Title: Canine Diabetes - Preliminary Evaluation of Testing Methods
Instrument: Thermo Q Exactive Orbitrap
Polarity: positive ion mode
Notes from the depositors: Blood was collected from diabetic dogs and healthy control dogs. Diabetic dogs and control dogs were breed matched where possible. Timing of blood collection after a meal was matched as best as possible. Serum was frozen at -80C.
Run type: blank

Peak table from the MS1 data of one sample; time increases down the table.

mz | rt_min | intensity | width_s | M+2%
123.080 | 15.44 | 7.0e4 | 13 | -
442.406 | 15.44 | 1.5e5 | 59 | -
89.008 | 15.44 | 4.3e5 | 2 | -
108.056 | 15.46 | 6.7e4 | 6 | -
91.008 | 15.47 | 3.5e5 | 5 | -
407.278 | 15.47 | 1.6e5 | 4 | -
279.158 | 15.48 | 2.3e5 | 4 | -
113.070 | 15.48 | 1.4e5 | 1 | -
92.006 | 15.48 | 1.2e5 | 5 | -
84.058 | 15.48 | 1.1e5 | 4 | -
429.260 | 15.48 | 1.8e5 | 3 | -
149.023 | 15.48 | 1.7e5 | 4 | -
77.999 | 15.49 | 6.7e4 | 8 | -
111.142 | 15.49 | 7.0e4 | 2 | -
91.008 | 15.50 | 3.1e5 | 2 | -
437.231 | 15.50 | 7.1e4 | 9 | -
103.086 | 15.51 | 2.2e5 | 1 | -
128.118 | 15.51 | 1.6e5 | 2 | -
126.103 | 15.51 | 1.5e5 | 1 | -
113.070 | 15.51 | 1.4e5 | 2 | -
128.082 | 15.51 | 1.1e5 | 1 | -
101.060 | 15.51 | 8.7e4 | 12 | -
92.006 | 15.52 | 1.1e5 | 3 | -
100.011 | 15.52 | 1.6e5 | 74 | -
112.050 | 15.53 | 1.2e5 | 18 | -
161.980 | 15.53 | 7.4e4 | 4 | -
70.991 | 15.53 | 1.9e5 | 10 | -
91.008 | 15.54 | 3.6e5 | 2 | -
85.076 | 15.54 | 3.8e5 | 1 | -
194.117 | 15.54 | 7.2e4 | 24 | -
184.485 | 15.55 | 6.7e4 | 2 | -
81.520 | 15.55 | 3.6e5 | 8 | -
84.058 | 15.55 | 9.7e4 | 1 | -
371.315 | 15.55 | 7.0e4 | 5 | -
113.070 | 15.56 | 3.1e5 | 1 | -
103.086 | 15.56 | 2.7e5 | 1 | -
111.054 | 15.56 | 2.0e5 | 4 | -
87.092 | 15.56 | 9.3e4 | 1 | -
163.098 | 15.56 | 9.1e4 | 4 | -
131.494 | 15.56 | 6.8e4 | 14 | -
90.008 | 15.56 | 7.0e4 | 2 | -
89.008 | 15.57 | 4.6e5 | 5 | -
111.051 | 15.57 | 3.1e5 | 45 | -
92.503 | 15.57 | 2.9e5 | 4 | -
92.006 | 15.57 | 1.2e5 | 3 | -
311.293 | 15.59 | 1.4e5 | 3 | -
333.276 | 15.59 | 7.4e4 | 3 | -
126.066 | 15.59 | 7.0e4 | 3 | -
89.008 | 15.59 | 4.2e5 | 3 | -
113.070 | 15.59 | 2.3e5 | 1 | -
128.082 | 15.59 | 1.3e5 | 1 | -
112.087 | 15.59 | 1.0e5 | 1 | -
142.097 | 15.59 | 7.1e4 | 1 | -
110.989 | 15.60 | 3.0e5 | 25 | -
142.526 | 15.60 | 7.2e4 | 7 | -
110.897 | 15.61 | 6.8e4 | 1 | -
399.213 | 15.61 | 7.4e4 | 3 | -
113.070 | 15.61 | 2.8e5 | 1 | -
128.118 | 15.61 | 2.4e5 | 2 | -
126.103 | 15.61 | 2.2e5 | 2 | -
122.071 | 15.61 | 1.9e5 | 1 | -
128.082 | 15.61 | 1.7e5 | 1 | -
140.082 | 15.61 | 1.6e5 | 1 | -
92.006 | 15.61 | 1.0e5 | 5 | -
153.113 | 15.61 | 8.8e4 | 1 | -
115.086 | 15.61 | 8.1e4 | 3 | -
111.142 | 15.61 | 7.4e4 | 2 | -
91.008 | 15.62 | 3.4e5 | 6 | -
70.991 | 15.62 | 2.0e5 | 5 | -
81.520 | 15.62 | 3.0e5 | 2 | -
84.057 | 15.62 | 8.6e4 | 1 | -
92.503 | 15.63 | 3.4e5 | 4 | -
103.086 | 15.63 | 2.3e5 | 2 | -
140.082 | 15.63 | 1.7e5 | 1 | -
113.070 | 15.64 | 3.6e5 | 1 | -
87.092 | 15.64 | 1.2e5 | 1 | -
112.087 | 15.64 | 7.7e4 | 1 | -
70.991 | 15.65 | 1.6e5 | 1 | -
84.058 | 15.65 | 1.0e5 | 2 | -
91.008 | 15.66 | 3.0e5 | 1 | -
126.103 | 15.66 | 2.1e5 | 2 | -
112.086 | 15.66 | 1.1e5 | 2 | -
539.147 | 15.66 | 8.3e4 | 3 | -
153.113 | 15.66 | 7.4e4 | 5 | -
223.062 | 15.67 | 1.9e5 | 3 | -
70.991 | 15.67 | 1.8e5 | 1 | -
190.071 | 15.67 | 1.5e5 | 3 | -
519.138 | 15.67 | 5.0e5 | 3 | 35
81.520 | 15.67 | 3.4e5 | 2 | -
537.148 | 15.67 | 2.2e5 | 3 | -
149.045 | 15.67 | 8.5e4 | 2 | -
445.119 | 15.67 | 8.1e4 | 8 | -
557.174 | 15.68 | 3.7e5 | 3 | -
538.149 | 15.68 | 1.4e5 | 3 | -
101.060 | 15.68 | 9.3e4 | 15 | -
930.223 | 15.68 | 7.2e4 | 6 | -
89.008 | 15.68 | 4.1e5 | 1 | -
70.991 | 15.68 | 2.0e5 | 1 | -
92.006 | 15.68 | 1.2e5 | 3 | -
101.011 | 15.68 | 6.8e4 | 2 | -
